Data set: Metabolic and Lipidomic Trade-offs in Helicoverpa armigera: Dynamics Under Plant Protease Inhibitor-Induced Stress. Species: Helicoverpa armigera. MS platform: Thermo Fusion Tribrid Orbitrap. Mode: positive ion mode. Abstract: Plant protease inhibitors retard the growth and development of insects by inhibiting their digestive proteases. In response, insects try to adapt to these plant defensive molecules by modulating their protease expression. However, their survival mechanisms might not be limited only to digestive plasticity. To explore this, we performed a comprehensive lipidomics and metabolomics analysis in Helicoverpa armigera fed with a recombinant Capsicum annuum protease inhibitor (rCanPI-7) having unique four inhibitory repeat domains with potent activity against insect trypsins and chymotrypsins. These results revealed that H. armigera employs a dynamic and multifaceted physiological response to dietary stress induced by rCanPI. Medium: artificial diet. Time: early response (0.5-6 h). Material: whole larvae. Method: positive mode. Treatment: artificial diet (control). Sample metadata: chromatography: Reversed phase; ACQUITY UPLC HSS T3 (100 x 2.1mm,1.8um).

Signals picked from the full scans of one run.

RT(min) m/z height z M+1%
1.02 706.425 6.3e4 - -
1.02 465.270 4.0e4 - -
1.05 383.217 5.3e5 1 22
1.05 409.253 5.3e5 1 21
1.05 440.334 2.5e5 1 27
1.05 362.288 1.8e5 - -
1.05 363.212 1.6e5 - -
1.05 323.220 1.6e5 - -
1.05 404.298 1.6e5 - -
1.05 421.315 1.3e5 - -
1.05 377.170 1.2e5 - -
1.05 465.024 8.5e4 - -
1.05 339.118 8.0e4 - -
1.05 269.209 7.4e4 - -
1.05 467.021 6.7e4 - -
1.05 380.275 6.6e4 - -
1.05 516.266 6.4e4 - -
1.05 438.319 6.2e4 - -
1.05 328.246 6.1e4 - -
1.05 346.293 4.6e4 - -
1.05 507.232 4.4e4 - -
1.05 414.319 4.2e4 - -
1.08 453.165 7.4e5 1 26
1.08 427.314 6.6e5 1 28
1.08 362.324 5.1e5 1 18
1.08 381.201 4.8e5 1 26
1.08 649.523 1.9e5 - -
1.08 263.080 1.2e5 - -
1.08 356.254 1.1e5 - -
1.08 301.163 1.0e5 - -
1.08 398.239 9.4e4 - -
1.08 323.144 7.2e4 - -
1.08 358.256 6.8e4 - -
1.08 460.267 6.7e4 - -
1.11 435.212 5.6e5 1 23
1.11 432.235 4.5e5 - -
1.11 296.254 4.4e5 1 22
1.11 274.258 3.1e5 - -
1.11 274.291 2.7e5 - -
1.11 503.308 2.7e5 1 24
1.11 275.266 2.5e5 - -
1.11 340.280 2.5e5 - -
1.11 274.286 2.4e5 - -
1.11 274.288 2.3e5 - -
1.11 275.624 1.9e5 - -
1.11 272.931 1.8e5 - -
1.11 274.241 1.4e5 - -
1.11 274.251 1.4e5 - -
1.11 341.194 1.3e5 - -
1.11 274.301 1.3e5 - -
1.11 277.280 1.0e5 - -
1.11 414.283 1.0e5 - -
1.11 274.306 1.0e5 - -
1.11 449.296 8.3e4 - -
1.11 465.141 5.9e4 - -
1.11 339.214 5.5e4 - -
1.11 361.196 5.2e4 - -
1.11 661.271 4.7e4 - -
1.11 381.223 4.5e4 - -
1.11 664.453 4.2e4 - -
1.11 423.272 3.8e4 - -
1.14 427.243 3.7e5 1 25
1.14 442.350 3.3e5 1 29
1.14 371.277 2.6e5 1 24
1.14 470.256 1.6e5 1 26
1.14 397.256 8.9e4 - -
1.14 864.554 7.5e4 - -
1.14 353.076 6.9e4 - -
1.14 445.264 5.9e4 - -
1.14 459.246 4.8e4 - -
1.14 372.345 4.3e4 - -
1.14 354.262 4.3e4 - -
1.14 556.439 4.2e4 - -
1.14 285.132 3.9e4 - -
1.14 376.267 3.9e4 - -
1.17 423.212 6.7e5 1 24
1.17 411.269 3.9e5 1 27
1.17 305.209 9.9e4 - -
1.17 577.363 6.2e4 - -
1.17 337.102 5.7e4 - -
1.17 385.233 4.7e4 - -
1.20 316.282 5.7e5 1 19
1.20 407.238 4.9e5 1 23
1.20 359.180 2.8e5 1 20
1.20 269.163 2.4e5 - -
1.20 334.293 2.2e5 - -
1.20 494.285 1.2e5 - -
1.20 375.154 1.1e5 - -
1.20 381.249 9.5e4 - -
1.20 230.246 5.0e4 - -
1.20 430.314 4.2e4 - -
1.20 302.267 3.9e4 - -
1.23 367.244 5.5e5 1 24
1.23 425.146 5.2e5 1 24
1.23 329.241 4.7e5 1 21
1.23 343.293 2.2e5 1 28
1.23 475.290 2.0e5 1 26
1.23 365.275 9.2e4 - -
1.23 351.223 8.0e4 - -
1.23 440.275 6.5e4 - -
1.23 478.290 4.1e4 - -
1.23 494.249 4.0e4 - -
1.26 538.347 7.1e5 1 28
1.26 409.172 2.8e5 1 19
1.26 619.284 1.6e5 1 38
1.26 554.342 1.6e5 - -
1.26 518.282 1.4e5 1 21
1.26 346.225 1.3e5 1 34
1.26 560.329 8.4e4 - -
1.26 373.173 8.2e4 - -
1.26 878.534 7.7e4 - -
1.26 485.236 7.2e4 - -
1.26 636.311 7.2e4 1 48
1.26 721.401 7.1e4 - -
1.26 432.248 6.8e4 - -
1.26 404.217 6.5e4 - -
1.29 256.262 8.4e5 1 19
1.29 335.256 7.7e5 1 23
1.29 254.246 5.3e5 1 19
1.29 463.254 5.0e5 1 29
1.29 617.266 2.7e5 1 29
1.29 332.314 1.7e5 - -
1.29 663.287 1.7e5 1 37
1.29 259.204 1.3e5 1 16
1.29 601.274 1.3e5 1 26
1.29 469.262 1.0e5 - -
1.29 359.256 9.6e4 - -
1.29 409.303 8.1e4 - -
1.29 639.248 6.9e4 1 41
1.29 301.174 6.7e4 - -
1.29 288.297 6.1e4 - -
1.29 299.256 5.9e4 - -
1.29 633.241 5.8e4 - -
1.29 478.335 5.5e4 - -
1.29 641.266 5.3e4 - -
1.29 552.828 4.0e4 - -
1.29 341.230 4.0e4 - -
1.29 328.254 3.8e4 - -
1.29 397.217 3.7e4 - -
1.32 577.274 6.2e5 1 30
1.32 544.264 4.6e5 1 25
1.32 466.290 3.8e5 1 27
1.32 612.311 3.0e5 1 27
1.32 408.272 2.7e5 - -
1.32 261.220 2.0e5 1 22
1.32 312.251 1.6e5 1 20
1.32 357.199 1.4e5 1 26
1.32 360.308 1.3e5 1 22
1.32 723.417 8.5e4 - -
1.32 564.228 7.5e4 - -
1.32 378.238 7.4e4 - -
1.32 758.565 6.1e4 1 46
1.32 424.243 5.4e4 - -
1.32 300.287 5.2e4 - -
1.32 490.290 4.8e4 - -
1.32 785.584 4.6e4 - -
1.32 425.186 4.3e4 - -
1.32 483.290 4.1e4 - -
1.32 558.220 4.0e4 - -
1.35 286.309 7.2e5 1 17
1.35 450.288 2.4e5 1 29
1.35 542.246 2.2e5 1 25
1.35 322.272 1.8e5 1 21
1.35 252.231 1.6e5 1 19
1.35 647.446 1.4e5 1 48
1.35 362.264 1.2e5 1 20
1.35 339.287 7.6e4 - -
1.35 689.433 6.2e4 - -
1.35 330.298 6.0e4 - -
1.35 283.225 5.1e4 - -
1.35 861.527 4.7e4 - -
1.35 241.193 4.1e4 - -
1.38 307.225 4.2e5 1 26
1.38 516.305 2.5e5 1 32
1.38 355.257 2.5e5 1 21
1.38 649.462 2.5e5 1 37
1.38 409.278 2.3e5 1 18
1.38 347.217 2.2e5 1 21
1.38 671.443 2.0e5 1 41
1.38 363.191 1.8e5 1 26
1.38 673.459 1.6e5 1 53
1.38 325.235 1.5e5 - -
1.38 651.478 1.3e5 1 33
1.38 520.298 1.3e5 1 21
1.38 260.257 1.1e5 - -
1.38 332.277 1.0e5 - -
1.38 687.417 1.0e5 1 56
1.38 375.188 9.2e4 - -
1.38 669.427 8.6e4 1 58
1.38 504.304 7.1e4 1 40
1.38 338.266 6.5e4 - -
1.38 337.245 5.7e4 - -
1.38 685.402 4.5e4 - -
1.38 710.347 4.0e4 - -
1.41 304.298 6.5e5 1 22
1.41 359.214 2.2e5 1 19
1.41 413.285 1.8e5 1 21
1.41 429.259 7.8e4 - -
1.41 507.269 6.6e4 - -
1.41 454.290 6.4e4 - -
1.41 690.431 6.1e4 1 62
1.41 373.292 5.4e4 - -
1.41 414.234 5.0e4 - -
1.41 297.232 4.6e4 - -
1.41 377.239 4.5e4 - -
1.41 474.259 4.3e4 - -
1.41 495.189 4.0e4 - -
1.41 400.340 3.8e4 - -
1.41 444.366 3.7e4 - -
1.41 437.309 3.7e4 - -
1.44 365.227 3.0e5 1 18
1.44 358.293 2.4e5 1 20
1.44 376.340 2.0e5 1 23
1.44 370.293 1.2e5 1 20
1.44 427.202 7.7e4 - -
1.44 357.272 6.6e4 - -
1.44 327.076 6.1e4 - -
1.44 438.268 5.5e4 - -
1.44 571.285 3.8e4 - -
1.47 360.272 1.0e5 1 20
1.47 539.237 8.7e4 1 31
1.47 289.214 4.2e4 - -
1.47 592.321 3.7e4 - -
1.47 733.482 3.7e4 - -
1.50 409.232 4.8e5 1 24
1.50 530.261 4.3e4 - -
1.53 538.347 8.0e5 1 27
1.53 407.217 6.9e5 1 26
1.53 343.257 1.4e5 - -
1.53 514.288 1.2e5 1 35
1.53 414.319 9.7e4 1 30
1.53 489.311 7.5e4 - -
1.53 364.280 6.4e4 - -
1.53 413.298 5.5e4 - -
1.56 393.259 8.6e5 1 21
1.56 496.264 2.9e5 1 28
1.56 390.355 1.8e5 1 22
1.56 304.282 1.2e5 - -
1.56 368.311 1.2e5 - -
1.56 560.329 9.4e4 - -
1.56 496.300 8.2e4 - -
1.56 342.298 8.0e4 - -
1.56 464.303 7.8e4 - -
1.56 450.259 7.0e4 1 41
1.56 533.839 6.4e4 - -
1.56 288.920 6.1e4 - -
1.59 302.293 4.7e5 1 24
1.59 641.264 2.8e5 1 27
1.59 396.308 2.6e5 1 22
1.59 381.272 1.3e5 - -
1.59 324.286 1.3e5 - -
1.59 281.246 1.3e5 - -
1.59 442.350 1.1e5 1 34
1.59 342.262 8.0e4 - -
1.59 657.238 4.8e4 - -
1.59 356.277 4.4e4 - -
1.62 619.282 7.9e5 1 30
1.62 333.201 6.0e5 1 21
1.62 410.287 2.0e5 1 32
1.62 635.256 7.5e4 - -
1.62 445.285 5.9e4 - -
1.62 284.293 5.7e4 - -
1.62 403.254 5.0e4 - -
1.62 357.145 4.2e4 - -
1.65 449.296 9.3e5 1 28
1.65 614.326 7.2e5 1 30
1.65 302.314 4.8e5 1 17
1.65 302.295 4.2e5 1 27
1.65 409.303 3.6e5 1 38
1.65 465.270 2.9e5 1 20
1.65 566.243 2.6e5 1 28
1.65 302.290 2.2e5 - -
1.65 435.212 2.0e5 - -
1.65 302.319 1.9e5 - -
1.65 580.277 1.1e5 - -
1.65 302.286 1.0e5 - -
1.65 369.261 9.5e4 - -
1.65 429.330 6.0e4 - -
1.65 1193.592 5.4e4 - -
1.68 852.532 3.2e5 1 50
1.68 850.516 2.0e5 1 58
1.68 518.282 1.2e5 - -
1.68 440.334 1.2e5 - -
1.68 1037.552 9.8e4 1 46
1.68 1162.535 6.7e4 - -
1.68 910.573 6.4e4 - -
1.68 315.191 6.3e4 - -
1.68 908.557 5.7e4 - -
1.68 1141.558 5.0e4 - -
1.68 397.256 4.9e4 - -
1.68 1087.516 4.7e4 - -
1.68 561.333 3.9e4 - -
1.68 322.293 3.8e4 - -
1.68 334.301 3.8e4 - -
1.71 544.261 9.7e5 1 30
1.71 836.537 9.0e5 1 40
1.71 997.547 6.8e5 1 56
1.71 1015.570 6.3e5 1 49
1.71 306.277 5.9e5 1 17
1.71 500.274 5.8e5 1 29
1.71 1035.635 5.6e5 1 70
1.71 819.618 5.2e5 1 43
1.71 1057.617 3.1e5 1 55
1.71 500.310 2.9e5 - -
1.71 564.302 2.9e5 1 27
1.71 519.301 2.4e5 - -
1.71 514.231 2.0e5 - -
1.71 256.262 1.9e5 - -
1.71 501.313 1.6e5 - -
1.71 608.290 1.5e5 1 49
1.71 973.523 1.4e5 1 57
1.71 371.196 1.4e5 - -
1.71 1094.549 1.3e5 1 55
1.71 1065.535 1.3e5 1 30
1.71 848.561 1.3e5 1 55
1.71 1020.533 1.2e5 - -
1.71 560.236 1.0e5 - -
1.71 1041.511 9.9e4 - -
1.71 860.524 9.3e4 - -
1.71 701.386 9.2e4 - -
1.71 659.340 9.2e4 - -
1.71 1061.576 8.7e4 1 60
1.71 845.532 8.6e4 - -
1.71 288.251 8.3e4 - -
1.71 560.226 7.8e4 - -
1.71 1114.614 7.7e4 - -
1.71 784.581 7.6e4 - -
1.71 1136.595 7.4e4 - -
1.71 536.211 6.6e4 - -
1.71 936.552 6.5e4 - -
1.71 852.478 6.3e4 - -
1.71 870.541 5.8e4 - -
1.71 492.296 5.4e4 - -
1.71 562.358 5.3e4 - -
1.71 572.376 5.1e4 - -
1.71 843.516 5.1e4 - -
1.71 349.319 4.8e4 - -
1.71 882.505 4.7e4 - -
1.71 249.168 4.5e4 - -
1.71 284.329 4.1e4 - -
1.71 409.396 3.9e4 - -
1.74 951.542 4.4e5 1 54
1.74 272.293 4.2e5 1 15
1.74 846.545 3.4e5 - -
1.74 1072.567 2.3e5 1 46
1.74 1118.573 1.4e5 1 96
1.74 1039.594 1.3e5 1 62
1.74 863.543 8.5e4 1 77
1.74 514.839 8.4e4 - -
1.74 521.839 8.1e4 - -
1.74 775.592 8.1e4 - -
1.74 467.299 7.6e4 - -
1.74 476.300 6.7e4 - -
1.74 522.298 6.5e4 - -
1.74 436.215 6.0e4 - -
1.74 514.222 5.6e4 - -
1.74 263.235 5.1e4 - -
1.74 832.505 4.8e4 - -
1.74 673.427 4.1e4 - -
1.77 419.238 4.7e5 1 29
1.77 1043.553 2.0e5 1 73
1.77 293.173 1.9e5 1 21
1.77 355.282 1.0e5 - -
1.77 340.282 9.6e4 - -
1.77 582.208 7.1e4 - -
1.77 804.532 6.1e4 - -
1.77 943.573 5.7e4 - -
1.77 544.251 4.3e4 - -
1.77 650.196 3.7e4 - -
1.80 339.248 6.9e5 1 21
1.80 429.270 6.5e5 1 24
1.80 490.287 6.0e5 1 20
1.80 422.324 2.7e5 1 18
1.80 520.238 2.5e5 1 28
1.80 458.264 1.9e5 1 24
1.80 506.261 1.8e5 - -
1.80 1019.529 1.8e5 - -
1.80 445.244 1.8e5 - -
1.80 806.547 1.7e5 1 47
1.80 504.269 1.3e5 1 29
1.80 408.392 1.2e5 - -
1.80 437.371 1.1e5 1 25
1.80 868.527 1.1e5 - -
1.80 299.256 9.8e4 - -
1.80 872.536 8.9e4 - -
1.80 426.259 7.1e4 - -
1.80 476.248 7.1e4 - -
1.80 842.513 7.0e4 - -
1.80 561.279 6.8e4 - -
1.80 500.262 4.6e4 - -
1.80 577.364 4.5e4 - -
1.80 604.199 4.4e4 - -
1.80 1042.513 4.4e4 - -
1.80 533.839 4.3e4 2 96
1.80 320.285 4.2e4 - -
1.80 1063.492 4.2e4 1 56
1.80 896.569 4.2e4 - -
1.80 688.517 3.8e4 - -
1.83 480.306 7.9e5 1 27
1.83 360.241 5.4e5 1 25
